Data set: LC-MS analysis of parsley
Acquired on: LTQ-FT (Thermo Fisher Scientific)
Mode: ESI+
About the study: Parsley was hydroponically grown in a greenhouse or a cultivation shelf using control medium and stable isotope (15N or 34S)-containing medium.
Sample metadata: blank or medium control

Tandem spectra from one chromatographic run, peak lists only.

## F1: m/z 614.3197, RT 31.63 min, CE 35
596.0850:999 568.3016:648 602.5505:388 522.0899:235 224.1952:215 499.5364:206 536.9470:192 329.8129:168 588.7283:155 531.7257:131 283.2413:125 468.9027:119 572.3549:119 242.8006:105 472.2717:100 540.8751:81 586.1570:77 597.4502:71

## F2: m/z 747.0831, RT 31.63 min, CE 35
723.6161:999 729.0811:381 720.8602:221 719.8463:210 569.5643:201 465.2081:181 226.8913:176 711.6826:153 702.3088:142 729.7209:107 700.9325:44

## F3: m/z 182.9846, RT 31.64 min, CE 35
141.8528:999

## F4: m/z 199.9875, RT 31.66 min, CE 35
158.8844:999

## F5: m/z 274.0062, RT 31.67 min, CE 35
233.0742:999 250.8253:300 147.1603:168 253.8925:148 246.2388:126 203.2070:109 215.8329:109 93.0539:101 230.0610:95 257.2671:92 245.2104:88 160.9747:85 182.9582:82 231.2584:73 172.1013:71 264.8376:70 218.1250:68 231.8830:66

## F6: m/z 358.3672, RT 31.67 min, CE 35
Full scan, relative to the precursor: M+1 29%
106.1417:999 317.2095:910 229.2035:497 101.9917:349 295.0608:240 248.9122:219 349.6802:202 277.7726:199 189.9869:180 286.1451:165 297.9502:146 331.2530:111 334.7283:109 330.1635:86 334.1013:78 171.9512:70 284.1749:49 287.2388:45

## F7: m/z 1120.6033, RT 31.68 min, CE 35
767.3582:999 1076.6007:699 1040.8324:593 1102.5743:285

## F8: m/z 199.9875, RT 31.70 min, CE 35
158.9631:999 181.8380:22

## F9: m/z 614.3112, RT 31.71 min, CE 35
595.9100:999 504.1149:337 578.7211:336 599.1664:266 603.7997:262 534.3365:249 287.9827:240 596.8613:193 568.7217:161 416.7917:161 326.2721:157 567.8843:157 516.2318:148 488.9608:138 593.7770:130 530.1579:128 599.9507:127 553.0845:125

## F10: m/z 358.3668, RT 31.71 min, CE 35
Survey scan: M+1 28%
312.3279:999 295.0154:437 286.3131:279 316.8014:265 342.9715:259 300.7902:217 270.1527:195 332.1970:187 334.8451:159 329.0444:145 304.1268:143 333.8185:109 349.7180:107 348.9963:99 239.0352:96 272.7818:96 101.9884:84 344.1988:80

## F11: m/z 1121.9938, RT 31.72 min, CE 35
990.1951:999 878.3015:314 890.2701:305 778.1881:225 991.2780:128 790.1746:97 891.1227:72 655.5774:57 566.1737:47 879.3171:45 766.1594:42 876.2733:39 1104.1643:34 1008.4038:30

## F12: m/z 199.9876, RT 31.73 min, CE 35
158.8401:999

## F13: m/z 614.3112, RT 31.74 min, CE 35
596.1257:999 597.2444:468 330.2968:450 571.5764:424 577.6110:416 569.0526:311 602.0166:254 576.1633:254 274.8388:243 498.9581:208 567.8047:201 369.2606:188 494.8156:182 536.9564:148 383.3779:143 573.8443:113 256.1701:58 572.8351:54

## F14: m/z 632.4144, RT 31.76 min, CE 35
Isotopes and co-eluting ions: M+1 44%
582.9052:999 207.0368:909 600.0671:814 605.5391:678 586.4849:651 541.9581:521 366.3914:485 596.2945:454 590.8889:453 271.2486:421 613.6631:395 263.1926:255 591.8362:247 587.1778:238 615.2221:222 618.2910:205 536.0273:197 475.1565:147

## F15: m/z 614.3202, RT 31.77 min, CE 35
567.9337:999 593.3165:974 550.6047:961 464.1940:844 569.5567:807 573.1476:612 600.6528:604 269.1466:601 605.2631:544 467.5118:413 529.8918:405 551.6877:330 484.0386:276 612.8016:243 546.5440:243 521.2920:232 595.6617:187 301.2394:165

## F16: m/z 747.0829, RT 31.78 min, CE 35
729.3810:999 680.0323:284 718.9410:232 648.6977:213 700.7584:208 650.6907:206 714.7198:180 716.5493:161 719.7176:115

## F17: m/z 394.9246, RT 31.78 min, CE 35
339.0020:999 353.7845:940 311.2320:799 377.4428:539 371.1630:499 292.8434:433 283.2880:412 371.7995:397 349.2043:393 319.1629:386 265.0442:367 359.1309:302 374.6620:300 350.4109:248 240.2934:235 204.8710:217 358.4281:205 239.0305:182

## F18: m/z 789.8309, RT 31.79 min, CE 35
776.4935:999 668.4377:784 745.0617:671 274.0629:610 743.7392:502 779.9805:471 753.8867:316 771.8839:233 773.7998:214 699.7918:184 716.8976:178 769.7982:145

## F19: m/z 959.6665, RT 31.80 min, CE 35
920.1913:999 619.5136:925 939.8212:909 941.1215:850 811.7011:509 943.9578:507 840.5458:236

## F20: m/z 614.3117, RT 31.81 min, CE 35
572.7267:999 595.4624:604 567.9763:603 609.6940:590 596.3972:454 516.6282:435 541.8300:395 598.5945:356 574.7608:325 578.3276:311 269.8871:284 579.0600:273 538.2824:232 202.9832:201 586.3505:195 357.2134:192 568.7836:184 482.1249:167

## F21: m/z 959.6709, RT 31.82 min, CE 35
912.0715:999 813.6674:903 916.3150:606 941.1668:530 892.7291:293

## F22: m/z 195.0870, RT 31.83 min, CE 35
138.0858:999 176.9972:68 133.0816:61 89.0381:54 110.0545:52 151.0619:34 163.1005:24

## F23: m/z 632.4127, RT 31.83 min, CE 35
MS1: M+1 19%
586.0811:999 263.0707:803 614.7632:674 613.7922:568 610.1386:349 558.1782:321 596.8237:319 589.8235:278 592.0843:272 587.0347:231 226.7491:158 573.1275:154 595.8676:148 590.8356:101 243.2002:101 505.9407:96 475.3174:96 496.1071:72

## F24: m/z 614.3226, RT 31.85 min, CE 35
595.9805:999 604.3506:963 603.0746:892 551.9644:804 611.5237:614 597.3253:543 265.3253:518 447.5428:378 514.0347:313 221.2349:304 590.5682:300 525.9677:285 572.8978:282 474.2163:272 444.5165:271 338.1387:265 586.4314:258 583.5014:257

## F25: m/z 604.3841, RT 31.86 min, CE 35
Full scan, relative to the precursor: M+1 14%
475.0844:999 207.1296:473 263.0173:465 586.4224:347 581.7355:275 531.1255:235 576.0237:104 474.4327:99 530.3389:97 400.2330:62 558.3491:62 557.3372:61 595.3138:55 573.6904:47 321.6546:47 526.0023:32 466.1978:32 495.0281:30

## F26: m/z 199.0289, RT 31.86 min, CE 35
157.9575:999 96.9401:237 83.1014:190 69.0722:181 107.0895:137 80.9426:135 111.0953:128 93.0767:116 121.0303:110 181.1315:77 114.0392:70 100.0780:64 72.0559:64 66.9778:56 86.0697:53 106.0065:53 109.0493:52 71.0419:47

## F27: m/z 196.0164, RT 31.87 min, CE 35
138.0448:999 154.8380:636 139.0826:148 177.9936:71 172.8224:59 151.0328:54 152.0198:54 163.1951:30 133.1051:25 177.0132:25 89.0524:24 110.0495:22

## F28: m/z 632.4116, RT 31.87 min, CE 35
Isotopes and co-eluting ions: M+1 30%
207.1875:999 614.3799:794 323.1672:559 610.0250:501 263.0153:389 299.2298:377 475.1495:316 529.8770:306 623.6153:300 608.7120:293 590.1410:291 594.0845:259 309.1121:216 381.3591:191 595.6602:189 611.3118:153 578.9994:140 596.6408:140

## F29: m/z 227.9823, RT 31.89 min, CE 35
186.9064:999 210.0697:38

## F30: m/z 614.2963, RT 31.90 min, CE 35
595.9334:999 595.2250:723 567.6466:680 596.8469:633 581.9812:570 591.6356:475 549.8370:469 542.9346:458 604.9308:457 548.0845:336 448.0225:313 573.0297:312 530.5487:285 570.7395:280 521.3544:268 500.2939:266 354.8456:257 539.1635:231

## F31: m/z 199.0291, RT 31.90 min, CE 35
157.9890:999 82.9826:346 97.0713:336 111.0058:270 94.9861:202 121.0716:182 107.1123:180 81.0428:166 69.0720:155 92.9424:147 100.0570:137 181.1305:109 114.0538:109 128.0906:102 180.1370:87 125.0741:87 79.0206:82 72.0876:71

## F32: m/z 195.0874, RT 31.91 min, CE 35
137.9617:999 177.1061:85 89.0057:66 133.0532:64 151.1667:63 110.1183:46 153.9386:39 162.8777:34 166.9366:27 135.1357:22 153.0212:21

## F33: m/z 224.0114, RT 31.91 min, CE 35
182.9870:999 153.1035:289 207.1050:185 206.0941:143 200.9224:103 196.1753:75 209.1313:71 205.0785:66 145.0615:54 149.0672:39 194.0583:32 167.0682:25

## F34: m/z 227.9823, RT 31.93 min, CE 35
186.9397:999

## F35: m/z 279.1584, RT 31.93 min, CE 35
204.8236:999 149.0354:278 166.9644:121 261.0725:76 237.9505:35 237.1933:29

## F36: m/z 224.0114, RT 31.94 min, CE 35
182.8877:999 207.1588:239 153.0650:182 206.0665:122 152.1457:95 200.8919:90 167.0228:86 208.1631:77 209.0419:75 205.0357:70 181.1931:56 136.8908:43 195.1228:37 179.8980:36 135.0743:25 196.1496:25 210.1611:21

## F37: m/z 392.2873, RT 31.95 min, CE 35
148.9825:999 149.9727:744 279.9052:380 373.9749:257 350.9507:207 371.8020:152 308.7899:148 167.0807:133 369.0061:113 303.1058:109 356.1324:108 150.8230:102 311.8939:100 346.1196:95 375.0244:91 244.1835:69 356.7793:64 165.8820:57

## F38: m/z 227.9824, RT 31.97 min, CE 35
186.8972:999 210.0544:40

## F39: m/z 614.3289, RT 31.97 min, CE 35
595.7665:999 596.7167:579 548.5547:423 549.6052:416 310.9524:372 572.8617:365 578.4962:324 335.3239:303 568.9401:294 542.0430:199 597.3402:177 399.4053:130 606.5908:129 585.6766:128 567.5829:117 435.3679:104 587.4762:93 506.7401:82

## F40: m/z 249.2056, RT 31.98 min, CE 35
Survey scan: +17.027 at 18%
173.0513:999 114.9602:287 231.1213:174 193.2470:93 117.0721:82 101.0610:63 175.1297:59 221.0574:48 203.1530:42 208.2532:34 176.9042:31 234.2655:29

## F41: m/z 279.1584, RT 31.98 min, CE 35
204.8472:999 149.0573:257 166.9647:93 261.1298:52 238.0408:43

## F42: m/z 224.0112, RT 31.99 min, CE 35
182.9630:999 207.2133:139 208.1991:61 209.0591:54 201.0607:46 203.1952:40 196.1080:38 206.1611:30 166.8415:21

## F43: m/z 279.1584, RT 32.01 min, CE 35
204.8948:999 149.0322:325 167.0015:123 237.8251:78 204.2222:62 261.1902:44 251.2834:25

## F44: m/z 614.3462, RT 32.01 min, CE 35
596.8897:999 595.7048:495 579.1934:400 567.8510:387 597.5331:309 377.3337:298 572.7139:266 516.2567:263 560.0711:245 472.4536:213 287.1268:175 438.3724:170 605.7682:154 313.8754:150 480.7867:142 581.9787:132 551.7545:116 404.9953:112

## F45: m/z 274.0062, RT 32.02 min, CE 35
233.0298:999 256.1706:916 255.2588:556 250.7881:422 230.1592:354 217.0994:296 229.2198:266 163.1669:235 162.0595:185 190.0820:166 215.2739:146 190.9927:140 145.0207:123 102.0840:107 171.1120:103 241.1653:98 246.2248:94 196.0279:91

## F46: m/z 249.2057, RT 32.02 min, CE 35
172.9777:999 115.0273:295 231.1240:180 116.9770:126 193.0382:68 175.1333:64 203.0712:60 100.9050:42 174.1156:37 221.0911:27 189.0541:26 205.0011:25 133.0443:23

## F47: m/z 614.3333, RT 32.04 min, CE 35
567.8815:999 596.3693:982 578.1620:589 590.7800:513 588.7092:470 353.2328:444 592.1976:397 570.3964:324 578.8082:219 568.5606:205 601.5256:195 585.3417:190 398.0850:186 572.2467:171 505.8694:157 402.3527:139 230.1210:121 605.9924:96

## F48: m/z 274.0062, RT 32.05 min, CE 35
232.7369:999 256.0500:440 255.2399:332 244.1029:140 228.2613:120 133.0788:107 185.2192:104 257.3023:79 251.1325:76 202.1252:54 217.2004:45 189.1430:43 142.8431:43 211.9040:42 138.0774:42 221.1769:41 246.1077:38 215.2159:37

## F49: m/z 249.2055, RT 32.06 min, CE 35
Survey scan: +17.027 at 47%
173.0363:999 231.0593:192 116.9752:156 175.0280:129 101.0309:80 203.0134:70 207.9089:63 192.9661:54 205.0119:45 221.1109:29 207.0598:22 175.9641:20

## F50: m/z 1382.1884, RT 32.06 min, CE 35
1223.0791:999 1363.6387:449

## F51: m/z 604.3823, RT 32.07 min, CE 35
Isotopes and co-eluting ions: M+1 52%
263.0891:999 474.9722:808 207.0620:349 589.0645:295 530.9929:190 585.6346:147 551.9877:131 559.8718:117 542.0494:97 177.1744:73 587.0719:66 580.6041:62 508.0773:59 586.3395:37 444.2430:32 562.8359:25 524.5916:23 568.7836:22

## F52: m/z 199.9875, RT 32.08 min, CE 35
158.8714:999

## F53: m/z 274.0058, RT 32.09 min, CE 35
232.9814:999 256.0984:569 255.1217:530 245.9832:185 265.1661:150 185.1442:91 244.8175:82 203.0139:76 248.1359:67 187.1547:51 218.0741:48 213.0161:47 164.0233:45 175.1505:43 176.1987:41 259.0775:37 161.0025:37 199.0867:35

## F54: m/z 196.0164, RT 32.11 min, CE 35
138.0700:999 154.9666:743 139.1352:107 178.0481:103 151.1234:38 152.0041:38 172.8580:38 184.2005:34 177.1205:34 163.0303:32 133.0034:20

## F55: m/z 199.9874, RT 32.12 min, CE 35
158.8846:999

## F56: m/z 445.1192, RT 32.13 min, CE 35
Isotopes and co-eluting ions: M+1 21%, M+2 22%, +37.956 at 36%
429.0609:999 427.3725:667 398.9798:635 436.2470:624 404.0075:373 434.4601:308 221.2527:199 383.9292:189 395.1451:186 424.7973:181 369.3940:178 417.4438:164 412.8401:157 370.9403:148 255.0953:141 185.9606:137 386.4407:126 389.4576:112

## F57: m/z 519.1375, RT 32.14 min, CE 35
324.3239:999 496.8933:899 482.7990:738 477.8138:596 501.0493:503 510.0008:494 268.1744:454 299.2205:444 474.5343:379 372.9928:295 279.2673:269 501.9682:269 476.6550:258 155.1723:240 381.3365:230 270.8939:219 443.5054:199 412.9052:119

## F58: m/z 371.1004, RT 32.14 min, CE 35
352.4110:999 353.3283:977 355.0939:720 329.8413:574 327.7055:414 325.2915:398 324.3233:315 309.1935:274 342.3111:257 328.3317:251 306.9796:208 315.0280:195 259.2582:155 132.9658:150 175.1501:143 286.3181:140 348.9697:114 236.1783:105

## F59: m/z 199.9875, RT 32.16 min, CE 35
158.8823:999

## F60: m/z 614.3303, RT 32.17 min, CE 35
596.1682:999 605.4489:731 588.8023:487 576.3035:372 538.7665:359 558.0734:303 597.5514:250 515.9219:185 594.9847:181 506.7855:170 579.1417:167 555.4019:161 551.1851:138 287.0000:137 521.2504:128 239.1007:117 472.9651:94 590.9999:84

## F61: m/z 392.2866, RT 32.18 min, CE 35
149.0670:999 149.9954:894 166.8826:481 351.0052:339 374.3517:286 347.2142:251 279.7963:162 252.1643:158 356.1447:153 368.0849:153 347.8682:148 346.1985:143 251.1977:142 322.3214:122 375.1758:109 265.0781:84 242.9101:79 264.0624:68

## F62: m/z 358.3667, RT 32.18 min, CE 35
340.3455:999 341.1978:99 342.6767:24

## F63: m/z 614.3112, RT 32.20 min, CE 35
596.2655:999 572.7740:768 577.9599:645 585.9655:535 576.0799:445 558.9638:438 464.4957:367 597.7329:353 588.8932:337 371.6603:313 337.6544:297 487.0599:273 530.9136:258 568.0717:223 313.2318:205 518.1269:204 289.1310:204 579.3232:200

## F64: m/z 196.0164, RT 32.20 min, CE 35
137.9793:999 154.9529:654 138.9870:130 152.0721:75 177.1320:60 178.1148:51 151.0678:49 110.0131:41 163.0742:41 179.0974:21 167.2142:21 172.8576:21 184.0927:21

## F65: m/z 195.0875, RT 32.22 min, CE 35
138.0072:999 177.0991:89 153.9523:55 151.0316:50 88.9598:45 133.0497:37 109.9951:34 163.0168:29 139.0716:25 164.9977:25

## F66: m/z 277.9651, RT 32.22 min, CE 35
235.1901:999 237.0698:459 236.2874:333 259.2784:192 232.2138:92 253.8239:86 249.3077:77 260.1558:76 233.0911:51 193.1385:45 254.8319:35 112.0554:32 165.0041:30 222.0270:26 216.1198:26 214.9781:25 221.1016:23 170.9887:21

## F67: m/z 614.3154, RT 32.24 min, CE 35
591.5895:999 597.0644:997 567.8575:717 598.5464:535 604.6995:510 563.1973:361 576.5528:348 330.3804:348 590.5978:344 570.9061:330 573.3983:264 507.9485:258 313.1996:224 482.0749:205 220.9583:179 596.1278:166 404.6716:161 442.3055:146

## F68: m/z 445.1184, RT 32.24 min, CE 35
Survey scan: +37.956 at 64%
429.1763:999 426.7845:650 405.9435:276 403.7397:265 427.4091:247 371.2341:216 370.1067:170 428.2789:163 414.2628:138 430.9933:134 331.3951:132 283.3464:124 384.2523:106 317.2393:102 359.1718:101 208.7903:97 251.3089:93 159.0019:89

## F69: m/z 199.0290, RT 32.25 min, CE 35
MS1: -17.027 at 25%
157.9169:999 83.0613:319 97.0142:315 110.9915:255 107.0040:195 69.0330:181 80.8997:156 121.0072:152 95.0411:151 181.0510:128 93.0588:109 127.9341:106 100.0777:96 114.0555:92 78.9621:86 72.0609:79 163.1346:76 135.1215:73

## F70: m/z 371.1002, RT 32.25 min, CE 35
355.0182:999 330.0233:334 352.4108:268 353.2104:210 258.8837:205 324.6784:202 176.9936:158 133.0834:111 359.7070:108 328.2429:100 283.2374:90 351.1848:87 241.1327:79 310.3744:68 348.2518:54 257.2439:52 311.2133:51 267.8131:41

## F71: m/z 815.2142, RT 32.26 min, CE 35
797.0323:999 666.7801:407 626.5990:386 696.7154:267 670.7924:245

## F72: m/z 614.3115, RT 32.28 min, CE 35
596.7641:999 377.3231:663 578.1900:410 538.1696:284 605.3334:246 335.3047:240 497.6575:181 568.0242:173 287.0527:170 571.5993:170 599.8126:153 453.9668:150 594.5085:137 556.0146:108 585.4614:103 314.0161:103 258.2464:85 330.8257:65

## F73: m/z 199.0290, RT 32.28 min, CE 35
157.9616:999 97.0069:316 83.0001:293 111.0711:193 121.1086:192 107.0841:155 80.9401:150 68.9786:145 95.0246:134 181.0560:127 93.0108:124 114.0921:96 100.0565:91 125.0769:79 128.1193:70 67.0218:60 79.0459:55 109.0970:55

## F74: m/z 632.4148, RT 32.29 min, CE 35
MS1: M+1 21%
619.8718:999 615.1423:880 585.9109:722 614.0897:516 474.6922:488 584.2436:398 588.6066:390 343.1498:324 207.1925:286 597.5544:261 606.6999:251 605.4152:190 262.0224:188 531.0282:169 603.2350:159 278.1671:148 582.3420:144 608.7474:138
